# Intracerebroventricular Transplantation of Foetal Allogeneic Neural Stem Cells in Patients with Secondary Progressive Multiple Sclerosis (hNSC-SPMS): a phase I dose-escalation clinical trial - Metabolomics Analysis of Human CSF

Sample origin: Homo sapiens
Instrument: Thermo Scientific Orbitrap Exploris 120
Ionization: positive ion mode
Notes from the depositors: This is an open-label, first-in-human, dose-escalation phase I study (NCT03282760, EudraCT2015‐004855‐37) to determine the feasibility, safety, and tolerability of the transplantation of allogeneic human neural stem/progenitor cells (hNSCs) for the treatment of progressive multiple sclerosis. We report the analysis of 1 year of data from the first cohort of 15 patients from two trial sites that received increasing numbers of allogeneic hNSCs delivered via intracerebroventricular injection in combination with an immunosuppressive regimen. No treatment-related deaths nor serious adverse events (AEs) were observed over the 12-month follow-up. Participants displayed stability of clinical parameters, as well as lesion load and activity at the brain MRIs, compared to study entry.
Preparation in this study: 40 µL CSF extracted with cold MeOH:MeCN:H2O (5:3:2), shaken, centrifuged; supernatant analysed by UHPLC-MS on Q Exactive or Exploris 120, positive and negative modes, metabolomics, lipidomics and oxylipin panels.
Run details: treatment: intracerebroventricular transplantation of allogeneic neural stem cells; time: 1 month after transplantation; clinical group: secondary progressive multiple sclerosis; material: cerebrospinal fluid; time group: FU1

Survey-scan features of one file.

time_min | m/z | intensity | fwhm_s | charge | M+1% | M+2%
2.80 | 473.115 | 4.8e5 | 2 | 1 | 29 | 20
2.80 | 816.588 | 4.7e5 | 2 | 1 | 61 | 28
2.80 | 270.978 | 4.6e5 | 1 | - | - | -
2.80 | 467.124 | 3.6e5 | 2 | 1 | 21 | -
2.80 | 171.943 | 3.3e5 | 1 | - | - | -
2.80 | 216.923 | 3.1e5 | 2 | - | - | -
2.80 | 900.571 | 3.1e5 | 1 | 1 | 47 | 21
2.80 | 566.889 | 2.8e5 | 5 | 1 | 16 | -
2.80 | 780.552 | 2.7e5 | 2 | 1 | 43 | -
2.80 | 768.590 | 2.6e5 | 8 | - | - | -
2.80 | 874.555 | 2.5e5 | 2 | 1 | 44 | -
2.80 | 447.100 | 2.3e5 | 2 | 1 | 40 | 26
2.80 | 918.542 | 2.3e5 | 1 | 1 | 49 | -
2.80 | 856.583 | 2.2e5 | 2 | 1 | 55 | -
2.80 | 73.047 | 1.8e5 | 1 | - | - | -
2.80 | 553.101 | 1.8e5 | 2 | 1 | 28 | -
2.80 | 764.557 | 1.7e5 | 2 | 1 | 42 | -
2.80 | 173.941 | 1.5e5 | 1 | - | - | -
2.80 | 944.558 | 1.4e5 | 1 | 1 | 65 | -
2.80 | 766.573 | 1.4e5 | 2 | 1 | 44 | -
2.80 | 835.668 | 1.2e5 | 2 | 1 | 48 | -
2.80 | 756.552 | 1.1e5 | 1 | 1 | 47 | -
2.80 | 218.920 | 1.1e5 | 2 | - | - | -
2.80 | 535.170 | 1.0e5 | 1 | - | - | -
2.80 | 406.953 | 1.0e5 | 1 | - | - | -
2.80 | 753.589 | 9.0e4 | 1 | 1 | 38 | -
2.80 | 352.898 | 8.9e4 | 4 | - | - | -
2.80 | 884.576 | 8.3e4 | 2 | 1 | 59 | -
2.80 | 807.636 | 8.2e4 | 2 | - | - | -
2.80 | 474.940 | 8.0e4 | 1 | - | - | -
2.80 | 858.561 | 7.8e4 | 1 | 1 | 51 | -
2.80 | 503.162 | 7.7e4 | 1 | - | - | -
2.80 | 326.967 | 7.6e4 | 1 | - | - | -
2.80 | 120.987 | 7.3e4 | 1 | - | - | -
2.80 | 242.925 | 7.0e4 | 1 | - | - | -
2.80 | 504.158 | 6.0e4 | 1 | - | - | -
2.80 | 300.055 | 5.8e4 | 2 | - | - | -
2.81 | 575.413 | 6.1e5 | 3 | 1 | 31 | 9
2.81 | 359.029 | 1.3e5 | 2 | 1 | 25 | -
2.81 | 382.045 | 1.1e5 | 2 | - | - | -
2.81 | 420.885 | 9.6e4 | 4 | - | - | -
2.81 | 373.081 | 6.6e4 | 3 | - | - | -
2.81 | 357.147 | 6.0e4 | 2 | - | - | -
2.81 | 147.064 | 5.4e4 | 1 | - | - | -
2.82 | 482.405 | 4.3e5 | 3 | 1 | 35 | -
2.82 | 570.458 | 1.5e5 | 1 | - | - | -
2.82 | 873.179 | 1.5e5 | 2 | 1 | 51 | 37
2.82 | 763.084 | 1.4e5 | 1 | 1 | 58 | -
2.82 | 711.128 | 1.3e5 | 1 | 1 | 57 | 36
2.82 | 105.043 | 6.1e4 | 4 | - | - | -
2.82 | 819.576 | 5.2e4 | 2 | - | - | -
2.82 | 438.379 | 5.3e5 | 3 | - | - | -
2.82 | 140.068 | 3.2e5 | 4 | - | - | -
2.82 | 526.431 | 2.9e5 | 2 | 1 | 38 | -
2.82 | 716.230 | 2.8e5 | 3 | 1 | 56 | 40
2.82 | 505.087 | 2.5e5 | 1 | 1 | 41 | 25
2.82 | 722.186 | 2.2e5 | 2 | - | - | -
2.82 | 635.130 | 2.0e5 | 3 | 1 | 56 | 29
2.82 | 783.069 | 1.2e5 | 3 | - | - | -
2.82 | 872.181 | 1.2e5 | 2 | - | - | -
2.82 | 862.203 | 1.1e5 | 2 | - | - | -
2.82 | 797.084 | 1.0e5 | 2 | - | - | -
2.82 | 541.124 | 8.7e4 | 1 | - | - | -
2.82 | 695.096 | 7.6e4 | 2 | 1 | 44 | -
2.82 | 451.340 | 7.6e4 | 1 | - | - | -
2.82 | 709.148 | 6.2e4 | 2 | - | - | -
2.82 | 223.988 | 5.7e4 | 5 | - | - | -
2.82 | 822.092 | 5.4e4 | 2 | - | - | -
2.83 | 808.077 | 1.6e5 | 2 | 1 | 62 | -
2.83 | 820.583 | 1.1e5 | 3 | - | - | -
2.83 | 713.108 | 9.2e4 | 1 | 1 | 43 | -
2.83 | 782.189 | 7.4e4 | 3 | - | - | -
2.83 | 876.267 | 7.0e4 | 2 | 1 | 75 | -
2.83 | 785.147 | 3.5e5 | 2 | 1 | 73 | 53
2.83 | 794.568 | 1.2e5 | 4 | 2 | 59 | -
2.83 | 427.246 | 8.2e4 | 2 | - | - | -
2.83 | 917.154 | 6.0e4 | 2 | - | - | -
2.84 | 905.080 | 2.2e5 | 2 | 1 | 77 | 66
2.84 | 239.237 | 2.1e5 | 2 | 1 | 21 | -
2.84 | 796.076 | 1.7e5 | 3 | - | - | -
2.84 | 353.266 | 1.5e5 | 2 | - | - | -
2.84 | 234.132 | 1.2e5 | 2 | 2 | 28 | -
2.84 | 810.092 | 6.2e4 | 2 | - | - | -
2.84 | 425.287 | 5.7e5 | 1 | 1 | 28 | -
2.84 | 702.214 | 2.9e5 | 3 | - | - | -
2.84 | 723.183 | 1.5e5 | 2 | - | - | -
2.84 | 768.118 | 8.3e4 | 1 | - | - | -
2.84 | 420.332 | 6.9e4 | 1 | - | - | -
2.84 | 785.086 | 5.3e4 | 2 | - | - | -
2.84 | 103.956 | 5.8e5 | 3 | - | - | -
2.84 | 350.327 | 1.6e5 | 1 | - | - | -
2.84 | 311.256 | 1.2e5 | 1 | - | - | -
2.84 | 781.189 | 1.1e5 | 2 | - | - | -
2.84 | 727.123 | 1.1e5 | 2 | 1 | 60 | 52
2.84 | 472.902 | 9.4e4 | 7 | - | - | -
2.84 | 780.191 | 8.5e4 | 1 | - | - | -
2.84 | 770.117 | 5.3e4 | 2 | - | - | -
2.85 | 598.148 | 6.5e4 | 2 | - | - | -
2.85 | 394.353 | 5.5e5 | 3 | 1 | 23 | -
2.85 | 167.055 | 3.9e5 | 1 | - | - | -
2.85 | 377.326 | 1.3e5 | 2 | - | - | -
2.85 | 439.382 | 1.2e5 | 3 | - | - | -
2.87 | 806.568 | 7.1e5 | 3 | 1 | 63 | -
2.87 | 315.093 | 6.1e5 | 2 | - | - | -
2.87 | 541.143 | 5.8e5 | 2 | - | - | -
2.87 | 577.103 | 5.6e5 | 2 | 1 | 40 | -
2.87 | 282.051 | 3.7e5 | 1 | - | - | -
2.87 | 585.205 | 3.6e5 | 2 | - | - | -
2.87 | 299.079 | 3.3e5 | 2 | - | - | -
2.87 | 281.046 | 3.1e5 | 2 | - | - | -
2.87 | 617.091 | 2.6e5 | 2 | - | - | -
2.87 | 249.058 | 2.5e5 | 2 | - | - | -
2.87 | 139.908 | 2.3e5 | 1 | - | - | -
2.87 | 780.552 | 2.1e5 | 3 | - | - | -
2.87 | 250.056 | 1.9e5 | 1 | - | - | -
2.87 | 169.052 | 1.6e5 | 2 | - | - | -
2.87 | 177.040 | 7.2e5 | 2 | - | - | -
2.87 | 168.055 | 4.3e5 | 2 | - | - | -
2.87 | 671.145 | 3.5e5 | 1 | - | - | -
2.87 | 790.573 | 3.1e5 | 2 | - | - | -
2.87 | 147.064 | 3.1e5 | 2 | - | - | -
2.87 | 150.044 | 2.8e5 | 3 | - | - | -
2.87 | 225.043 | 2.6e5 | 2 | - | - | -
2.87 | 341.054 | 2.4e5 | 2 | - | - | -
2.87 | 300.061 | 2.3e5 | 2 | - | - | -
2.87 | 695.106 | 2.0e5 | 2 | - | - | -
2.87 | 536.168 | 2.0e5 | 1 | - | - | -
2.87 | 795.610 | 1.8e5 | 3 | - | - | -
2.87 | 285.010 | 1.6e5 | 2 | - | - | -
2.87 | 264.090 | 1.5e5 | 2 | - | - | -
2.88 | 816.588 | 3.4e5 | 3 | - | - | -
2.88 | 568.191 | 3.2e5 | 2 | - | - | -
2.88 | 301.059 | 2.9e5 | 2 | - | - | -
2.88 | 147.066 | 2.7e5 | 2 | - | - | -
2.88 | 429.089 | 2.2e5 | 3 | - | - | -
2.88 | 576.107 | 8.1e5 | 2 | - | - | -
2.88 | 308.026 | 6.6e5 | 2 | - | - | -
2.88 | 322.078 | 6.4e5 | 2 | - | - | -
2.88 | 298.082 | 5.1e5 | 2 | - | - | -
2.88 | 225.061 | 4.9e5 | 1 | - | - | -
2.88 | 73.046 | 4.7e5 | 2 | - | - | -
2.88 | 543.103 | 3.5e5 | 2 | - | - | -
2.88 | 247.167 | 3.1e5 | 4 | - | - | -
2.88 | 876.570 | 3.1e5 | 2 | - | - | -
2.89 | 80.050 | 7.2e5 | 1 | - | - | -
2.89 | 540.125 | 5.6e5 | 1 | - | - | -
2.89 | 709.149 | 4.3e5 | 2 | 1 | 63 | 42
2.89 | 708.170 | 2.7e5 | 1 | 1 | 45 | -
2.89 | 523.097 | 2.5e5 | 2 | - | - | -
2.89 | 542.122 | 2.3e5 | 1 | - | - | -
2.89 | 465.127 | 2.0e5 | 2 | - | - | -
2.89 | 111.020 | 1.9e5 | 1 | - | - | -
2.89 | 451.340 | 5.3e5 | 1 | - | - | -
2.89 | 850.252 | 4.2e5 | 1 | 1 | 78 | 49
2.89 | 918.153 | 2.7e5 | 1 | 1 | 56 | -
2.89 | 727.123 | 2.5e5 | 1 | 1 | 40 | -
2.89 | 795.574 | 2.4e5 | 3 | 2 | 105 | -
2.89 | 840.158 | 1.5e5 | 1 | - | - | -
2.89 | 488.110 | 1.3e5 | 1 | - | - | -
2.89 | 472.902 | 1.2e5 | 1 | - | - | -
2.89 | 859.206 | 1.1e5 | 1 | - | - | -
2.89 | 444.338 | 9.6e4 | 1 | - | - | -
2.90 | 140.068 | 3.7e5 | 2 | - | - | -
2.90 | 917.153 | 2.5e5 | 1 | - | - | -
2.90 | 702.214 | 1.8e5 | 1 | - | - | -
2.90 | 67.042 | 8.4e4 | 1 | - | - | -
2.90 | 838.839 | 8.1e4 | 1 | - | - | -
2.90 | 811.669 | 7.5e4 | 14 | - | - | -
2.91 | 634.876 | 1.3e5 | 8 | - | - | -
2.91 | 421.254 | 2.7e5 | 1 | 1 | 19 | -
2.91 | 683.544 | 2.6e5 | 1 | 1 | 45 | -
2.91 | 358.244 | 1.4e5 | 2 | 2 | 57 | -
2.91 | 234.132 | 1.3e5 | 3 | 2 | 33 | -
2.92 | 239.237 | 1.8e5 | 2 | - | - | -
2.92 | 124.087 | 3.5e5 | 2 | - | - | -
2.92 | 83.060 | 2.0e5 | 2 | - | - | -
2.93 | 727.123 | 2.9e5 | 1 | 1 | 61 | 44
2.93 | 447.100 | 2.2e5 | 2 | 1 | 22 | 17
2.93 | 411.094 | 2.0e5 | 10 | - | - | -
2.93 | 702.864 | 1.0e5 | 9 | - | - | -
2.93 | 651.125 | 8.1e4 | 2 | 1 | 49 | 43
2.93 | 619.099 | 7.7e4 | 1 | - | - | -
2.93 | 817.592 | 6.6e4 | 9 | - | - | -
2.93 | 787.125 | 6.1e4 | 1 | - | - | -
2.93 | 795.069 | 5.6e4 | 8 | - | - | -
2.93 | 315.093 | 5.6e4 | 3 | - | - | -
2.93 | 437.194 | 5.1e4 | 2 | - | - | -
2.93 | 355.070 | 4.9e5 | 2 | 1 | 21 | 15
2.93 | 669.156 | 3.9e5 | 1 | 1 | 60 | 42
2.93 | 785.147 | 3.2e5 | 1 | 1 | 70 | 45
2.93 | 856.208 | 2.6e5 | 4 | - | - | -
2.93 | 355.282 | 2.1e5 | 2 | 1 | 23 | -
2.93 | 558.169 | 2.0e5 | 3 | - | - | -
2.93 | 857.185 | 1.0e5 | 1 | 1 | 42 | 41
2.93 | 781.189 | 1.0e5 | 2 | - | - | -
2.93 | 373.081 | 7.8e4 | 2 | - | - | -
2.93 | 780.192 | 6.9e4 | 1 | - | - | -
2.94 | 635.130 | 2.5e5 | 2 | 1 | 42 | 28
2.94 | 732.225 | 1.6e5 | 1 | 1 | 54 | 47
2.94 | 725.123 | 1.5e5 | 1 | 1 | 54 | -
2.94 | 731.131 | 1.5e5 | 1 | 1 | 48 | 33
2.94 | 248.059 | 1.4e5 | 2 | - | - | -
2.94 | 913.198 | 1.3e5 | 2 | 1 | 58 | -
2.94 | 782.189 | 8.4e4 | 2 | 1 | 51 | -
2.94 | 383.204 | 7.3e4 | 16 | - | - | -
2.94 | 630.175 | 6.2e4 | 2 | - | - | -
2.94 | 630.193 | 5.5e4 | 7 | - | - | -
2.94 | 308.026 | 5.5e4 | 1 | - | - | -
2.94 | 581.114 | 5.0e4 | 4 | - | - | -
2.94 | 123.964 | 6.6e5 | 19 | - | - | -
2.94 | 582.208 | 2.1e5 | 3 | 1 | 37 | 32
2.94 | 851.252 | 1.7e5 | 4 | - | - | -
2.94 | 174.128 | 1.4e5 | 22 | - | - | -
2.94 | 627.120 | 7.9e4 | 5 | - | - | -
2.94 | 771.577 | 5.4e4 | 2 | 2 | 82 | -
2.94 | 577.103 | 5.3e4 | 2 | - | - | -
2.95 | 105.954 | 2.9e5 | 2 | - | - | -
2.95 | 813.621 | 7.0e4 | 15 | - | - | -
2.95 | 228.956 | 5.2e4 | 6 | - | - | -
2.95 | 103.956 | 5.6e5 | 4 | - | - | -
2.95 | 784.587 | 4.4e5 | 20 | - | - | -
2.95 | 799.162 | 3.4e5 | 3 | 1 | 80 | 58
2.95 | 247.167 | 2.7e5 | 19 | - | - | -
2.95 | 480.157 | 2.6e5 | 8 | - | - | -
2.95 | 703.215 | 1.9e5 | 6 | 1 | 62 | -
2.95 | 575.106 | 1.2e5 | 4 | - | - | -
2.95 | 797.085 | 6.9e4 | 7 | - | - | -
2.95 | 785.085 | 5.8e4 | 4 | - | - | -
2.95 | 781.556 | 5.4e4 | 8 | - | - | -
2.95 | 744.591 | 5.1e4 | 7 | - | - | -
2.96 | 80.050 | 6.6e5 | 22 | 1 | 4 | -
2.96 | 354.337 | 3.5e5 | 2 | 1 | 24 | -
2.96 | 794.207 | 2.0e5 | 2 | 1 | 67 | 47
2.96 | 145.979 | 1.8e5 | 18 | - | - | -
2.96 | 608.877 | 1.3e5 | 7 | - | - | -
2.96 | 378.334 | 8.7e4 | 2 | - | - | -
2.96 | 710.167 | 5.2e4 | 1 | - | - | -
2.96 | 488.873 | 5.1e4 | 8 | - | - | -
2.96 | 403.233 | 6.8e5 | 23 | - | - | -
2.96 | 845.113 | 1.1e5 | 2 | - | - | -
2.96 | 723.360 | 7.1e4 | 4 | - | - | -
2.96 | 742.575 | 5.8e4 | 15 | 1 | 53 | -
2.96 | 166.097 | 5.5e4 | 4 | - | - | -
2.97 | 702.214 | 3.3e5 | 7 | - | - | -
2.97 | 338.342 | 1.8e5 | 3 | 1 | 24 | -
2.97 | 840.158 | 1.7e5 | 2 | 1 | 73 | 50
2.97 | 482.154 | 5.9e4 | 9 | - | - | -
2.97 | 619.099 | 4.8e5 | 1 | 1 | 44 | 30
2.97 | 589.429 | 9.8e4 | 3 | 1 | 33 | -
2.97 | 776.158 | 6.7e4 | 4 | - | - | -
2.97 | 82.048 | 6.3e4 | 8 | - | - | -
2.97 | 356.352 | 5.1e4 | 2 | - | - | -
2.97 | 107.061 | 5.1e4 | 1 | - | - | -
2.97 | 99.055 | 7.4e5 | 1 | - | - | -
2.97 | 124.087 | 6.0e5 | 1 | - | - | -
2.97 | 85.076 | 5.5e5 | 1 | - | - | -
2.97 | 113.071 | 4.9e5 | 2 | - | - | -
2.97 | 83.060 | 3.8e5 | 1 | - | - | -
2.97 | 614.143 | 2.9e5 | 2 | 1 | 52 | 37
2.97 | 123.079 | 2.7e5 | 1 | - | - | -
2.97 | 140.082 | 1.8e5 | 1 | - | - | -
2.97 | 687.167 | 1.5e5 | 2 | 1 | 56 | 41
2.97 | 128.118 | 1.5e5 | 2 | - | - | -
2.97 | 163.098 | 1.3e5 | 1 | - | - | -
2.97 | 87.092 | 1.0e5 | 1 | - | - | -
2.97 | 685.188 | 9.6e4 | 4 | - | - | -
2.97 | 126.103 | 8.1e4 | 2 | - | - | -
2.97 | 110.071 | 8.0e4 | 2 | - | - | -
2.97 | 597.117 | 7.9e4 | 2 | - | - | -
2.97 | 584.474 | 7.5e4 | 3 | 1 | 41 | -
2.97 | 111.092 | 7.1e4 | 2 | - | - | -
2.97 | 97.076 | 6.1e4 | 2 | - | - | -
2.97 | 598.117 | 5.9e4 | 2 | - | - | -
2.97 | 125.071 | 5.7e4 | 6 | - | - | -
2.97 | 431.917 | 5.6e4 | 8 | - | - | -
2.97 | 82.053 | 5.3e4 | 2 | - | - | -
2.97 | 136.087 | 5.1e4 | 1 | - | - | -
2.98 | 404.236 | 1.2e5 | 23 | - | - | -
2.98 | 101.071 | 7.2e4 | 2 | - | - | -
2.98 | 98.071 | 5.7e4 | 1 | - | - | -
2.98 | 271.227 | 5.4e4 | 17 | - | - | -
2.98 | 171.149 | 7.7e4 | 22 | - | - | -
2.99 | 540.447 | 1.3e5 | 4 | 1 | 34 | -
2.99 | 775.157 | 1.1e5 | 4 | - | - | -
2.99 | 357.049 | 7.8e4 | 1 | - | - | -
2.99 | 429.089 | 4.7e5 | 2 | 1 | 29 | 20
2.99 | 447.099 | 3.2e5 | 2 | 1 | 35 | 21
2.99 | 545.403 | 2.0e5 | 4 | 1 | 26 | -
2.99 | 725.123 | 1.7e5 | 2 | 1 | 55 | 49
2.99 | 731.131 | 1.5e5 | 1 | 1 | 45 | 28
2.99 | 732.225 | 1.2e5 | 2 | 1 | 56 | 35
2.99 | 670.157 | 1.1e5 | 2 | - | - | -
2.99 | 798.183 | 9.8e4 | 2 | 1 | 57 | 32
2.99 | 797.589 | 6.5e4 | 2 | - | - | -
2.99 | 777.155 | 6.3e4 | 4 | - | - | -
3.00 | 103.956 | 5.2e5 | 8 | - | - | -
3.00 | 686.188 | 6.8e4 | 4 | - | - | -
3.00 | 501.376 | 3.4e5 | 4 | 1 | 31 | -
3.00 | 496.421 | 1.7e5 | 4 | 1 | 27 | -
3.00 | 135.003 | 1.6e5 | 7 | - | - | -
3.00 | 297.290 | 1.2e5 | 1 | - | - | -
3.00 | 147.977 | 9.0e4 | 7 | - | - | -
3.00 | 792.228 | 6.9e4 | 3 | - | - | -
3.00 | 793.229 | 6.4e4 | 2 | 1 | 52 | -
3.01 | 540.890 | 1.4e5 | 7 | - | - | -
3.01 | 797.183 | 1.3e5 | 2 | - | - | -
3.01 | 294.939 | 3.8e5 | 9 | 1 | 7 | -
3.02 | 457.350 | 8.2e5 | 4 | 1 | 23 | 3
3.02 | 619.099 | 2.9e5 | 2 | 1 | 55 | -
3.02 | 452.395 | 1.3e5 | 3 | 1 | 34 | -
3.02 | 472.902 | 9.9e4 | 7 | - | - | -
3.02 | 580.106 | 6.4e4 | 5 | - | - | -
3.02 | 413.324 | 8.4e5 | 2 | 1 | 25 | 4
3.02 | 408.368 | 2.4e5 | 2 | 1 | 24 | -
3.03 | 845.113 | 2.0e5 | 3 | 1 | 83 | 72
3.03 | 265.253 | 4.2e5 | 1 | 1 | 16 | -
3.03 | 840.158 | 1.8e5 | 4 | 1 | 80 | 62
3.03 | 455.335 | 1.5e5 | 1 | 1 | 26 | -
3.03 | 364.342 | 1.1e5 | 2 | - | - | -
3.03 | 695.097 | 1.1e5 | 2 | 1 | 48 | 48
3.03 | 247.242 | 8.6e4 | 1 | - | - | -
3.03 | 179.093 | 5.6e4 | 2 | - | - | -
3.04 | 369.298 | 6.3e5 | 2 | 1 | 21 | -
3.04 | 170.096 | 1.0e5 | 22 | - | - | -
3.04 | 633.455 | 7.7e4 | 2 | - | - | -
3.04 | 150.128 | 7.2e4 | 22 | - | - | -
3.04 | 789.620 | 5.4e4 | 12 | - | - | -
3.04 | 325.271 | 5.5e4 | 5 | - | - | -
3.05 | 579.106 | 1.4e5 | 5 | - | - | -
3.05 | 475.004 | 8.4e4 | 1 | - | - | -
3.05 | 546.114 | 8.0e4 | 1 | - | - | -
3.05 | 176.106 | 5.4e4 | 2 | - | - | -
3.05 | 523.098 | 5.0e5 | 2 | 1 | 38 | 25
3.05 | 114.074 | 4.8e5 | 2 | 1 | 5 | -
3.05 | 657.112 | 4.6e5 | 2 | 1 | 57 | 33
3.05 | 124.087 | 3.6e5 | 1 | - | - | -
3.05 | 725.099 | 2.6e5 | 2 | 1 | 43 | 31
3.05 | 83.060 | 1.9e5 | 1 | - | - | -
3.05 | 613.148 | 1.1e5 | 2 | - | - | -
3.05 | 639.102 | 9.7e4 | 2 | 1 | 64 | -
3.05 | 618.153 | 8.6e4 | 1 | 1 | 57 | -
3.05 | 563.075 | 7.8e4 | 2 | - | - | -
3.05 | 82.053 | 5.7e4 | 2 | - | - | -
3.05 | 581.103 | 5.3e4 | 3 | - | - | -
3.05 | 507.066 | 5.1e4 | 2 | - | - | -
3.06 | 745.154 | 3.0e5 | 3 | 1 | 60 | 46
3.06 | 711.128 | 2.9e5 | 2 | 1 | 55 | 41
3.06 | 764.160 | 1.5e5 | 2 | 1 | 73 | 45
3.06 | 812.615 | 1.4e5 | 17 | - | - | -
3.06 | 706.173 | 1.4e5 | 2 | - | - | -
3.06 | 788.610 | 1.4e5 | 18 | - | - | -
3.06 | 589.429 | 1.4e5 | 1 | 1 | 28 | -
3.06 | 727.144 | 9.6e4 | 2 | 1 | 53 | 45
3.06 | 573.147 | 8.9e4 | 2 | - | - | -
3.06 | 861.074 | 6.4e4 | 2 | 1 | 57 | -
3.06 | 375.063 | 5.9e4 | 1 | - | - | -
3.06 | 769.115 | 5.7e4 | 2 | 1 | 65 | 42
3.06 | 762.181 | 5.4e4 | 4 | - | - | -
3.06 | 584.474 | 5.4e4 | 1 | - | - | -
3.06 | 843.156 | 5.2e4 | 3 | - | - | -
3.06 | 568.192 | 5.0e4 | 2 | - | - | -
3.06 | 799.162 | 5.5e5 | 4 | 1 | 64 | 49
3.06 | 794.207 | 2.8e5 | 3 | 1 | 79 | 50
3.06 | 778.212 | 1.5e5 | 2 | 1 | 61 | 46
3.06 | 100.076 | 6.8e4 | 22 | - | - | -
3.06 | 672.222 | 6.1e4 | 1 | - | - | -
3.07 | 111.020 | 1.4e5 | 12 | - | - | -
3.07 | 154.990 | 1.0e5 | 22 | - | - | -
3.07 | 743.175 | 7.0e4 | 3 | 1 | 72 | 44
3.07 | 835.123 | 5.6e4 | 2 | 1 | 64 | 66
3.07 | 763.181 | 5.5e4 | 4 | 1 | 63 | -
3.07 | 540.447 | 5.4e4 | 2 | - | - | -
3.07 | 783.167 | 4.0e5 | 3 | 1 | 66 | 42
3.07 | 545.403 | 1.0e5 | 2 | - | - | -
3.07 | 184.986 | 6.9e4 | 15 | - | - | -
3.08 | 809.084 | 8.5e4 | 11 | - | - | -
3.08 | 85.076 | 2.8e5 | 1 | - | - | -
3.08 | 83.060 | 1.9e5 | 1 | - | - | -
3.08 | 795.575 | 1.3e5 | 12 | - | - | -
3.09 | 695.097 | 1.7e5 | 2 | 1 | 56 | 38
3.09 | 501.377 | 1.5e5 | 2 | - | - | -
3.09 | 690.142 | 7.4e4 | 2 | 1 | 65 | 37
3.09 | 785.086 | 5.4e4 | 6 | - | - | -
3.09 | 619.099 | 5.7e5 | 2 | 1 | 50 | 38
3.09 | 614.143 | 3.4e5 | 2 | 1 | 50 | 34
3.10 | 796.077 | 1.3e5 | 12 | 2 | 76 | -
3.10 | 352.898 | 6.8e4 | 11 | - | - | -
3.10 | 797.590 | 5.0e4 | 10 | - | - | -
3.10 | 387.133 | 2.7e5 | 1 | 1 | 23 | 18
3.10 | 369.122 | 8.7e4 | 1 | - | - | -
3.10 | 808.077 | 8.1e4 | 12 | - | - | -
3.10 | 783.069 | 7.7e4 | 6 | - | - | -
3.10 | 284.295 | 5.9e4 | 1 | - | - | -
3.11 | 110.020 | 5.8e5 | 22 | - | - | -
3.11 | 457.350 | 2.1e5 | 2 | 1 | 28 | -
3.11 | 308.295 | 1.8e5 | 1 | 1 | 30 | -
3.11 | 158.096 | 9.7e4 | 23 | - | - | -
3.11 | 452.395 | 5.0e4 | 2 | - | - | -
3.11 | 244.191 | 3.4e5 | 1 | 1 | 11 | -
3.11 | 209.154 | 3.3e5 | 2 | 1 | 16 | -
